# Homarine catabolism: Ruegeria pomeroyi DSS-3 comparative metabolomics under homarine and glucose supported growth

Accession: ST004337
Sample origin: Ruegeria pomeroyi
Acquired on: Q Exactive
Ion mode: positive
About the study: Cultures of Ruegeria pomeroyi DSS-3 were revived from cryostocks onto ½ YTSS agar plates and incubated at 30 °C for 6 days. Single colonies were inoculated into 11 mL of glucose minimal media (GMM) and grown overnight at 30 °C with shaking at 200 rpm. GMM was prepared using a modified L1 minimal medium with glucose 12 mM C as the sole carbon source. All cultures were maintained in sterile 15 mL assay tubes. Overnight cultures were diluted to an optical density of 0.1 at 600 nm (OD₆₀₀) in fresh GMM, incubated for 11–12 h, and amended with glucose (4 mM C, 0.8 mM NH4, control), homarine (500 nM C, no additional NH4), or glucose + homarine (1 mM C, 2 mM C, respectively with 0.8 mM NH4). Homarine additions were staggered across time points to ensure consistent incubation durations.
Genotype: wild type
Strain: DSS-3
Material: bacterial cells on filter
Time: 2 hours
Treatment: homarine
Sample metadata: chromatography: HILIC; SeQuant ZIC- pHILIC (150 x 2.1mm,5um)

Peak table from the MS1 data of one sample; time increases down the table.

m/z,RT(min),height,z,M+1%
360.9962,13.68,3.3e4,-,-
339.0144,13.68,1.7e4,-,-
261.0371,13.70,6.5e4,-,-
207.0054,13.70,2.9e4,-,-
219.9894,13.70,2.3e4,-,-
299.0851,13.70,1.7e4,-,-
98.9847,13.71,5.7e4,-,-
382.9783,13.71,1.7e4,-,-
165.0637,13.73,1.7e4,-,-
142.9482,13.78,4.6e4,-,-
301.9318,13.78,1.9e4,-,-
164.9301,13.79,2.8e4,-,-
201.9728,13.79,1.9e4,-,-
218.9843,13.79,1.9e4,-,-
239.9642,13.79,1.7e4,-,-
108.0578,13.79,1.7e4,-,-
137.9806,13.79,1.6e4,-,-
220.9255,13.81,3.8e4,-,-
192.0619,13.81,2.5e4,-,-
157.0286,13.82,4.9e4,-,-
223.9547,13.82,2.3e4,-,-
183.0285,13.82,2.2e4,-,-
242.9993,13.84,2.1e4,-,-
244.0330,13.84,1.7e4,-,-
280.9840,13.84,1.6e4,-,-
106.0529,13.86,1.6e4,-,-
203.0067,13.88,5.1e4,-,-
157.0739,13.88,2.1e4,-,-
192.1748,13.89,1.6e4,-,-
340.0810,13.91,2.8e4,-,-
239.9232,13.91,2.6e4,-,-
223.9451,13.92,6.3e4,-,-
180.8945,13.92,3.6e4,-,-
222.9112,13.92,3.3e4,-,-
298.9470,13.92,1.9e4,-,-
242.9898,13.92,1.8e4,-,-
164.9206,13.94,1.2e5,-,-
224.9792,13.94,1.2e5,1,14
282.9696,13.94,2.4e4,-,-
379.8980,13.94,1.8e4,-,-
